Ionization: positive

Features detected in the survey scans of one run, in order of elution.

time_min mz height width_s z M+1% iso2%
1.36 147.082 8.1e0 4 - - -
1.37 130.054 2.3e1 4 - - -
1.38 144.062 4.1e0 5 - - -
1.39 435.955 2.1e1 5 - - -
1.40 147.074 1.1e1 5 - - -
1.40 256.139 9.1e0 5 - - -
1.40 299.944 4.1e0 3 - - -
1.40 175.025 1.7e1 6 - - -
1.40 127.040 1.2e1 7 - - -
1.40 286.986 8.2e0 4 - - -
1.41 269.973 2.6e1 4 - - -
1.41 128.950 2.5e1 7 - - -
1.41 453.974 1.7e1 4 - - -
1.42 152.059 1.2e1 3 - - -
1.42 116.041 4.1e0 4 - - -
1.43 148.053 1.8e1 4 - - -
1.44 125.022 1.2e1 3 - - -
1.45 308.096 1.6e1 7 - - -
1.45 465.977 1.3e1 4 - - -
1.45 186.959 8.1e0 6 - - -
1.45 432.987 7.1e0 6 - - -
1.46 141.963 4.4e1 4 - - -
1.46 141.016 2.2e1 6 - - -
1.46 118.084 6.1e0 4 - - -
1.48 143.035 3.1e1 7 - - -
1.48 111.012 2.5e1 3 - - -
1.48 113.026 2.3e1 5 - - -
1.48 396.030 1.1e1 4 - - -
1.48 189.043 9.1e0 7 - - -
1.48 307.587 7.1e0 3 - - -
1.49 405.984 2.4e1 5 - - -
1.49 213.956 1.1e1 2 - - -
1.49 452.994 1.0e1 8 - - -
1.49 224.062 3.0e0 4 - - -
1.50 113.022 2.7e1 8 - - -
1.50 113.968 2.1e1 5 - - -
1.50 147.076 1.2e1 3 - - -
1.51 125.023 2.6e1 3 - - -
1.51 462.972 2.1e1 3 - - -
1.51 451.986 1.4e1 4 - - -
1.51 162.073 1.1e1 4 - - -
1.51 117.936 7.1e0 3 - - -
1.52 291.962 2.8e1 5 - - -
1.52 263.964 2.2e1 5 - - -
1.52 175.022 1.9e1 4 - - -
1.53 409.026 2.5e1 3 - - -
1.53 147.031 1.9e1 7 - - -
1.53 148.061 1.8e1 4 - - -
1.53 391.989 1.4e1 6 - - -
1.53 589.067 1.4e1 9 - - -
1.53 263.010 1.3e1 3 - - -
1.53 307.579 1.0e1 4 - - -
1.54 291.955 2.0e1 8 - - -
1.54 435.969 8.1e0 5 - - -
1.55 263.957 3.0e1 6 - - -
1.55 215.015 2.6e1 3 - - -
1.56 113.965 2.0e1 6 - - -
1.56 246.150 5.1e0 4 - - -
1.57 104.106 1.5e1 9 - - -
1.57 406.149 1.1e1 7 - - -
1.57 116.072 6.1e0 6 - - -
1.58 115.045 6.5e0 4 - - -
1.58 127.045 6.1e0 5 - - -
1.59 382.012 6.1e0 3 - - -
1.59 102.054 3.0e0 4 - - -
1.60 130.968 1.7e1 6 - - -
1.60 179.061 5.1e0 5 - - -
1.60 213.957 3.0e0 5 - - -
1.61 115.040 5.1e0 3 - - -
1.62 145.954 1.1e1 5 - - -
1.62 115.961 4.1e0 3 - - -
1.63 338.093 1.0e1 7 - - -
1.64 114.970 1.0e1 8 - - -
1.64 146.088 4.1e0 4 - - -
1.65 120.064 6.1e0 4 - - -
1.67 396.045 7.1e0 4 - - -
1.67 169.019 6.1e0 6 - - -
1.67 117.934 7.1e0 8 - - -
1.67 164.095 5.1e0 4 - - -
1.68 153.042 9.3e0 3 - - -
1.69 307.077 1.5e1 5 - - -
1.69 138.060 5.1e0 3 - - -
1.69 258.143 4.1e0 5 - - -
1.71 159.975 7.1e0 4 - - -
1.71 115.032 4.1e0 3 - - -
1.72 202.947 4.1e0 4 - - -
1.72 104.067 3.0e0 3 - - -
1.73 113.968 1.9e1 5 - - -
1.73 130.967 2.7e1 7 - - -
1.73 139.011 1.4e1 6 - - -
1.73 187.110 8.1e0 5 - - -
1.75 170.082 2.5e1 5 - - -
1.75 281.053 5.1e0 9 - - -
1.77 113.963 2.0e1 5 - - -
1.77 147.047 1.8e1 5 - - -
1.78 167.057 7.1e0 4 - - -
1.79 645.163 3.7e1 3 - - -
1.79 556.135 2.6e1 4 - - -
1.79 148.060 1.8e1 7 - - -
1.79 111.025 9.2e0 2 - - -
